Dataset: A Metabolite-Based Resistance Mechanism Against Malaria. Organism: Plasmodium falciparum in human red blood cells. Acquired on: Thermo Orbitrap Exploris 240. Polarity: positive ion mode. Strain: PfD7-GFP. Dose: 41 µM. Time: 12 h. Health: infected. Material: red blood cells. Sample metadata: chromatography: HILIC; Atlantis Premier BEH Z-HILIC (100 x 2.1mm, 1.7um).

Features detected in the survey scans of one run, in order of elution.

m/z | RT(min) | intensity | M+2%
196.0938 | 4.93 | 2.5e5 | -
149.0594 | 4.93 | 2.1e5 | -
167.0832 | 4.93 | 1.4e5 | -
131.0490 | 4.93 | 1.2e5 | -
779.2587 | 4.94 | 1.2e5 | -
191.0093 | 4.94 | 5.8e4 | -
107.0489 | 4.94 | 4.5e4 | -
171.1027 | 4.96 | 2.8e5 | -
495.3420 | 4.96 | 9.9e4 | -
336.1695 | 4.96 | 6.0e4 | -
353.2066 | 4.96 | 4.5e4 | -
121.0839 | 4.98 | 3.5e5 | -
204.1152 | 4.98 | 1.9e5 | -
190.0859 | 4.98 | 1.0e5 | -
680.4788 | 4.98 | 8.1e4 | -
103.0541 | 4.98 | 7.9e4 | -
293.1355 | 4.98 | 6.9e4 | -
388.0821 | 4.98 | 6.4e4 | -
85.0758 | 4.98 | 6.0e4 | -
315.0752 | 4.98 | 5.8e4 | -
210.0497 | 4.99 | 6.7e4 | -
780.2619 | 4.99 | 5.6e4 | -
182.9848 | 4.99 | 4.7e4 | -
132.0984 | 5.01 | 2.5e5 | -
106.0860 | 5.01 | 9.1e4 | -
137.0707 | 5.01 | 6.9e4 | -
282.1808 | 5.01 | 6.3e4 | -
409.0662 | 5.01 | 5.1e4 | -
167.0922 | 5.01 | 4.7e4 | -
226.0236 | 5.01 | 4.3e4 | -
76.0391 | 5.04 | 3.0e5 | -
192.1227 | 5.04 | 2.0e5 | -
353.0999 | 5.04 | 7.3e4 | -
204.1330 | 5.04 | 6.1e4 | -
74.0963 | 5.05 | 4.9e5 | -
243.1699 | 5.05 | 8.8e4 | -
288.2529 | 5.05 | 5.4e4 | -
619.1627 | 5.07 | 1.5e5 | -
204.1130 | 5.07 | 6.6e4 | -
770.2548 | 5.07 | 5.7e4 | -
132.1129 | 5.07 | 5.5e4 | -
132.0931 | 5.07 | 5.5e4 | -
298.2736 | 5.07 | 5.5e4 | -
204.1365 | 5.07 | 4.6e4 | -
240.1226 | 5.08 | 3.0e5 | -
309.1375 | 5.08 | 7.8e4 | -
68.5758 | 5.08 | 6.8e4 | -
212.1060 | 5.08 | 6.2e4 | -
145.0493 | 5.08 | 6.2e4 | -
85.0277 | 5.08 | 4.3e4 | -
204.1177 | 5.10 | 3.8e5 | -
200.1278 | 5.10 | 3.6e5 | -
85.0283 | 5.10 | 7.1e4 | -
616.1496 | 5.10 | 5.0e4 | -
171.1489 | 5.11 | 3.0e5 | -
158.1173 | 5.11 | 1.9e5 | -
205.1198 | 5.11 | 1.7e5 | -
769.2517 | 5.11 | 1.2e5 | -
275.0532 | 5.13 | 1.2e5 | -
620.1659 | 5.13 | 6.6e4 | -
750.2784 | 5.13 | 5.5e4 | -
175.0014 | 5.13 | 4.3e4 | -
319.1157 | 5.15 | 1.1e5 | -
755.2900 | 5.15 | 6.7e4 | -
319.2222 | 5.15 | 5.9e4 | -
139.1224 | 5.15 | 5.8e4 | -
277.0486 | 5.15 | 4.5e4 | -
92.1100 | 5.16 | 4.5e5 | -
745.2747 | 5.16 | 1.4e5 | -
234.0266 | 5.16 | 9.9e4 | -
269.0877 | 5.16 | 7.3e4 | -
201.1313 | 5.16 | 6.9e4 | -
341.0976 | 5.16 | 6.9e4 | -
74.0963 | 5.18 | 4.3e5 | -
204.1164 | 5.18 | 2.7e5 | -
138.1154 | 5.18 | 1.7e5 | -
173.1281 | 5.18 | 8.0e4 | -
447.2020 | 5.18 | 7.3e4 | -
785.2256 | 5.18 | 5.1e4 | -
235.0245 | 5.18 | 4.7e4 | -
156.1129 | 5.18 | 4.6e4 | -
578.2963 | 5.18 | 4.4e4 | -
321.1111 | 5.18 | 4.3e4 | -
749.2761 | 5.19 | 2.9e5 | -
754.2868 | 5.19 | 1.7e5 | -
794.5463 | 5.19 | 5.5e4 | -
83.0305 | 5.19 | 5.3e4 | -
819.2908 | 5.19 | 4.6e4 | -
184.1442 | 5.19 | 4.6e4 | -
383.1378 | 5.19 | 4.5e4 | -
172.1329 | 5.21 | 3.7e5 | -
133.0987 | 5.21 | 2.8e5 | -
118.0860 | 5.21 | 2.5e5 | -
461.3577 | 5.21 | 1.8e5 | -
746.2780 | 5.21 | 7.2e4 | -
257.0065 | 5.21 | 5.0e4 | -
360.1984 | 5.22 | 1.9e5 | -
139.1223 | 5.22 | 6.2e4 | -
86.0979 | 5.22 | 5.7e4 | -
447.2554 | 5.24 | 1.0e5 | -
307.0434 | 5.24 | 9.2e4 | -
132.1092 | 5.24 | 8.5e4 | -
184.9852 | 5.25 | 2.5e5 | -
76.0391 | 5.27 | 3.1e5 | -
700.1368 | 5.27 | 1.9e5 | 12
462.3612 | 5.27 | 6.4e4 | -
209.0916 | 5.27 | 5.3e4 | -
202.1436 | 5.30 | 7.0e4 | -
195.1224 | 5.33 | 3.2e5 | -
204.1177 | 5.33 | 9.5e4 | -
184.9853 | 5.38 | 2.5e5 | -
159.1489 | 5.38 | 1.3e5 | -
374.3008 | 5.38 | 7.8e4 | -
200.1279 | 5.39 | 4.5e5 | -
184.9852 | 5.42 | 2.3e5 | -
262.0853 | 5.44 | 8.1e4 | -
139.1224 | 5.44 | 4.6e4 | -
243.2791 | 5.46 | 5.6e4 | -
260.1059 | 5.47 | 6.0e4 | -
368.2191 | 5.49 | 4.9e4 | -
144.0936 | 5.49 | 4.5e4 | -
515.3178 | 5.50 | 5.9e4 | -
259.0477 | 5.50 | 5.8e4 | -
542.2058 | 5.50 | 4.4e4 | -
144.0979 | 5.52 | 2.7e5 | -
330.0880 | 5.52 | 7.0e4 | -
184.9852 | 5.53 | 2.5e5 | -
144.0970 | 5.53 | 9.9e4 | -
80.0493 | 5.53 | 6.4e4 | -
745.2747 | 5.55 | 9.8e4 | -
260.1236 | 5.55 | 8.8e4 | -
60.0443 | 5.56 | 2.9e5 | -
144.0475 | 5.56 | 8.8e4 | -
265.1039 | 5.56 | 5.5e4 | -
84.0806 | 5.56 | 4.8e4 | -
145.0987 | 5.59 | 1.3e5 | -
769.2514 | 5.59 | 7.0e4 | -
116.0817 | 5.59 | 5.5e4 | -
132.1050 | 5.61 | 3.9e5 | -
69.0698 | 5.61 | 1.9e5 | -
754.2869 | 5.61 | 1.0e5 | -
217.1543 | 5.61 | 8.7e4 | -
447.2018 | 5.61 | 8.4e4 | -
132.1088 | 5.61 | 8.0e4 | -
234.0267 | 5.61 | 7.9e4 | -
144.1099 | 5.61 | 6.0e4 | -
746.2776 | 5.61 | 4.4e4 | -
319.1156 | 5.63 | 1.1e5 | -
527.2492 | 5.63 | 7.0e4 | -
235.0245 | 5.63 | 5.1e4 | -
357.0715 | 5.63 | 4.3e4 | -
175.0863 | 5.64 | 1.1e5 | -
265.1019 | 5.64 | 9.8e4 | -
356.2790 | 5.64 | 4.9e4 | -
144.0980 | 5.66 | 3.7e5 | -
60.0443 | 5.66 | 2.5e5 | -
138.1155 | 5.66 | 1.9e5 | -
244.0924 | 5.66 | 6.8e4 | -
785.2255 | 5.66 | 6.0e4 | -
281.0295 | 5.66 | 5.5e4 | -
144.1267 | 5.66 | 5.1e4 | -
144.0786 | 5.66 | 4.9e4 | -
176.1278 | 5.67 | 3.9e5 | -
145.0987 | 5.67 | 1.9e5 | -
69.0697 | 5.67 | 1.9e5 | -
266.1185 | 5.67 | 8.5e4 | -
122.0687 | 5.67 | 5.7e4 | -
257.0065 | 5.67 | 4.5e4 | -
836.2596 | 5.69 | 6.0e4 | -
341.0976 | 5.69 | 5.1e4 | -
189.1423 | 5.69 | 4.5e4 | -
192.0394 | 5.69 | 4.4e4 | -
454.2724 | 5.70 | 4.9e4 | -
321.1111 | 5.70 | 4.5e4 | -
279.1335 | 5.72 | 1.4e5 | -
266.1085 | 5.72 | 1.2e5 | -
267.1269 | 5.72 | 8.7e4 | -
139.1225 | 5.72 | 6.3e4 | -
314.0566 | 5.72 | 4.4e4 | -
122.0710 | 5.73 | 3.8e5 | -
166.0835 | 5.73 | 1.9e5 | -
272.9804 | 5.73 | 5.6e4 | -
354.1021 | 5.73 | 4.6e4 | -
309.1182 | 5.75 | 1.8e5 | -
194.1172 | 5.75 | 1.5e5 | -
265.1187 | 5.75 | 8.0e4 | -
195.1224 | 5.76 | 2.9e5 | -
759.2695 | 5.76 | 2.2e5 | -
184.0556 | 5.76 | 5.8e4 | -
274.1216 | 5.76 | 5.2e4 | -
188.1390 | 5.78 | 4.5e5 | -
329.2066 | 5.78 | 5.3e4 | -
90.0547 | 5.79 | 1.8e5 | -
190.1434 | 5.79 | 1.3e5 | -
374.3007 | 5.81 | 7.3e4 | -
194.1172 | 5.84 | 2.4e5 | -
195.1224 | 5.86 | 3.1e5 | -
159.0914 | 5.86 | 1.2e5 | -
178.0859 | 5.86 | 6.8e4 | -
145.0990 | 5.86 | 4.9e4 | -
76.0755 | 5.86 | 4.5e4 | -
111.0914 | 5.87 | 2.9e5 | -
374.2140 | 5.87 | 9.7e4 | -
356.1221 | 5.89 | 7.5e4 | -
382.1901 | 5.89 | 5.8e4 | -
316.1482 | 5.89 | 4.8e4 | -
354.1299 | 5.89 | 4.3e4 | -
184.9852 | 5.90 | 2.6e5 | -
261.1804 | 5.90 | 1.1e5 | -
521.2542 | 5.90 | 1.1e5 | -
233.0783 | 5.90 | 5.9e4 | -
308.0197 | 5.90 | 4.7e4 | -
90.0548 | 5.92 | 1.7e5 | -
164.1278 | 5.93 | 1.1e5 | -
162.1234 | 5.95 | 2.2e5 | -
72.0806 | 5.95 | 1.1e5 | -
118.0797 | 5.95 | 9.9e4 | -
354.1056 | 5.95 | 4.6e4 | -
303.1910 | 5.96 | 3.3e5 | -
195.1225 | 5.96 | 3.0e5 | -
733.2542 | 5.98 | 1.7e5 | -
636.3339 | 5.98 | 7.1e4 | -
111.0915 | 5.99 | 4.0e5 | -
188.1277 | 5.99 | 1.7e5 | -
171.0760 | 6.01 | 9.6e4 | -
118.1028 | 6.01 | 6.2e4 | -
167.0733 | 6.01 | 6.1e4 | -
118.0713 | 6.01 | 4.6e4 | -
187.1260 | 6.01 | 4.6e4 | -
415.0778 | 6.01 | 4.5e4 | -
162.1234 | 6.03 | 4.1e5 | -
184.1329 | 6.03 | 2.4e5 | -
118.0923 | 6.03 | 7.7e4 | -
118.0690 | 6.03 | 7.3e4 | -
354.1310 | 6.03 | 5.6e4 | -
455.2217 | 6.04 | 2.0e5 | -
60.0443 | 6.04 | 1.3e5 | -
409.0551 | 6.04 | 6.6e4 | -
129.0657 | 6.04 | 4.6e4 | -
433.2398 | 6.06 | 2.7e5 | -
471.1956 | 6.06 | 1.8e5 | 8
372.0805 | 6.06 | 1.6e5 | -
631.3146 | 6.06 | 1.5e5 | -
140.0680 | 6.06 | 1.5e5 | -
257.1469 | 6.06 | 8.4e4 | -
734.2576 | 6.06 | 8.0e4 | -
282.1081 | 6.06 | 7.6e4 | -
339.1399 | 6.06 | 6.2e4 | -
374.0758 | 6.06 | 5.9e4 | -
84.0442 | 6.06 | 5.4e4 | -
355.1398 | 6.06 | 5.1e4 | -
84.0429 | 6.06 | 4.9e4 | -
128.0816 | 6.06 | 4.7e4 | -
669.2706 | 6.07 | 4.0e5 | -
317.1581 | 6.07 | 1.8e5 | -
373.0783 | 6.07 | 1.6e5 | -
355.1138 | 6.07 | 9.6e4 | -
346.2331 | 6.09 | 1.1e5 | -
412.0753 | 6.09 | 4.4e4 | -
130.1588 | 6.10 | 2.6e5 | -
465.2118 | 6.10 | 8.5e4 | -
273.1208 | 6.10 | 5.9e4 | -
158.0400 | 6.10 | 5.3e4 | -
229.1472 | 6.10 | 4.6e4 | -
184.1329 | 6.12 | 4.6e5 | -
184.9852 | 6.12 | 3.5e5 | -
194.1172 | 6.12 | 2.8e5 | -
184.0900 | 6.12 | 9.8e4 | -
358.2332 | 6.12 | 7.9e4 | -
118.0911 | 6.13 | 1.2e5 | -
118.0691 | 6.13 | 8.6e4 | -
118.0745 | 6.13 | 5.5e4 | -
118.0955 | 6.13 | 5.0e4 | -
190.1071 | 6.16 | 7.4e4 | -
79.0211 | 6.18 | 3.8e5 | -
177.1343 | 6.18 | 1.3e5 | -
486.2916 | 6.19 | 4.5e4 | -
171.1489 | 6.21 | 2.3e5 | -
383.1379 | 6.23 | 4.5e5 | 5
248.0020 | 6.23 | 5.1e4 | -
241.1458 | 6.23 | 4.8e4 | -
194.1172 | 6.24 | 2.9e5 | -
150.1122 | 6.26 | 3.7e5 | -
162.0758 | 6.26 | 7.7e4 | -
251.9832 | 6.26 | 4.9e4 | -
614.2710 | 6.27 | 2.0e5 | -
158.0677 | 6.27 | 5.7e4 | -
177.1312 | 6.29 | 2.0e5 | -
133.0316 | 6.29 | 1.8e5 | -
138.0484 | 6.29 | 7.0e4 | -
60.0555 | 6.29 | 6.9e4 | -
146.1649 | 6.30 | 2.7e5 | -
76.0392 | 6.30 | 1.6e5 | -
374.3008 | 6.30 | 9.6e4 | -
170.1173 | 6.30 | 8.7e4 | -
155.0685 | 6.30 | 5.6e4 | -
278.1166 | 6.30 | 5.2e4 | -
130.1588 | 6.32 | 2.9e5 | -
90.0547 | 6.32 | 1.7e5 | -
104.0526 | 6.32 | 9.3e4 | -
241.1464 | 6.33 | 5.9e4 | -
243.1613 | 6.33 | 5.2e4 | -
145.1334 | 6.35 | 9.3e4 | -
241.1479 | 6.35 | 6.5e4 | -
388.3165 | 6.35 | 4.8e4 | -
174.1122 | 6.38 | 4.5e4 | -
145.1082 | 6.39 | 6.5e4 | -
79.0211 | 6.41 | 3.4e5 | -
83.0602 | 6.41 | 2.0e5 | -
146.1138 | 6.43 | 2.2e5 | -
146.1211 | 6.43 | 2.1e5 | -
139.1228 | 6.44 | 1.1e5 | -
147.1145 | 6.44 | 9.4e4 | -
146.1232 | 6.44 | 6.0e4 | -
146.1195 | 6.46 | 4.7e5 | 23
146.1218 | 6.46 | 2.4e5 | -
90.0548 | 6.46 | 1.7e5 | -
87.0439 | 6.46 | 5.5e4 | -
251.0693 | 6.49 | 2.4e5 | 5
184.9853 | 6.50 | 4.5e5 | -
113.1071 | 6.50 | 2.2e5 | -
223.0307 | 6.52 | 8.2e4 | -
186.1122 | 6.60 | 2.0e5 | -
494.8109 | 6.61 | 9.9e4 | -
273.1383 | 6.61 | 5.8e4 | -
393.3386 | 6.61 | 5.5e4 | -
240.1802 | 6.63 | 6.1e4 | -
115.0864 | 6.63 | 5.3e4 | -
130.1588 | 6.64 | 3.2e5 | -
194.1172 | 6.67 | 3.8e5 | -
241.1465 | 6.69 | 6.7e4 | -
375.3212 | 6.69 | 5.9e4 | -
230.1132 | 6.70 | 1.1e5 | -
115.1228 | 6.72 | 1.3e5 | -
130.0860 | 6.72 | 6.3e4 | -
202.1435 | 6.72 | 4.6e4 | -
174.9565 | 6.72 | 4.4e4 | -
114.0660 | 6.73 | 1.9e5 | -
212.1060 | 6.73 | 5.2e4 | -
186.9807 | 6.75 | 2.0e5 | -
189.9874 | 6.75 | 1.0e5 | -
273.9991 | 6.75 | 9.0e4 | -
241.1469 | 6.75 | 7.8e4 | -
242.1514 | 6.75 | 7.2e4 | -
205.9613 | 6.75 | 6.2e4 | -
168.1129 | 6.75 | 4.7e4 | -
175.1438 | 6.76 | 1.8e5 | -
278.1165 | 6.76 | 1.7e5 | -
174.0135 | 6.76 | 9.1e4 | -
745.2180 | 6.76 | 6.7e4 | -
346.1967 | 6.76 | 5.0e4 | -
341.0117 | 6.78 | 5.8e4 | -
168.0686 | 6.80 | 9.4e4 | -
241.1480 | 6.80 | 5.7e4 | -
326.0279 | 6.80 | 4.3e4 | -
186.9864 | 6.81 | 4.9e4 | -
148.0966 | 6.84 | 7.6e4 | -
447.3422 | 6.84 | 5.5e4 | -
167.0125 | 6.86 | 6.0e4 | -
146.1650 | 6.87 | 2.2e5 | -
202.0530 | 6.87 | 1.5e5 | -
328.1386 | 6.87 | 7.2e4 | -
700.1368 | 6.87 | 5.8e4 | -
190.9791 | 6.87 | 5.7e4 | -
83.0602 | 6.89 | 1.6e5 | -
76.0391 | 6.89 | 1.5e5 | -
291.0845 | 6.89 | 6.9e4 | -
258.9648 | 6.89 | 6.5e4 | -
588.2114 | 6.89 | 5.0e4 | -
101.0595 | 6.90 | 2.3e5 | -
733.2544 | 6.90 | 2.0e5 | 12
100.0755 | 6.90 | 1.6e5 | -
242.9909 | 6.90 | 1.1e5 | -
175.9543 | 6.90 | 6.5e4 | -
221.0090 | 6.90 | 5.4e4 | -
313.0665 | 6.90 | 4.5e4 | -
76.0940 | 6.92 | 3.8e5 | -
182.0785 | 6.92 | 3.6e5 | -
88.0755 | 6.92 | 2.7e5 | -
116.0704 | 6.92 | 1.4e5 | -
84.0806 | 6.92 | 1.3e5 | -
220.0111 | 6.92 | 1.2e5 | -
144.9566 | 6.92 | 1.2e5 | -
261.0376 | 6.92 | 9.6e4 | -
203.2227 | 6.92 | 8.3e4 | -
122.0995 | 6.92 | 7.4e4 | -
745.2544 | 6.92 | 7.0e4 | -
284.0174 | 6.92 | 6.6e4 | -
619.1627 | 6.92 | 6.3e4 | -
162.0499 | 6.92 | 4.9e4 | -
162.9672 | 6.92 | 4.6e4 | -
222.0065 | 6.92 | 4.4e4 | -
64.0156 | 6.93 | 1.4e5 | -
118.0889 | 6.93 | 1.3e5 | -
276.1550 | 6.93 | 1.2e5 | -
225.1264 | 6.93 | 4.9e4 | -
160.0920 | 6.93 | 4.7e4 | -
79.0210 | 6.95 | 2.9e5 | -
494.8107 | 6.95 | 2.0e5 | -
263.0083 | 6.95 | 4.4e4 | -
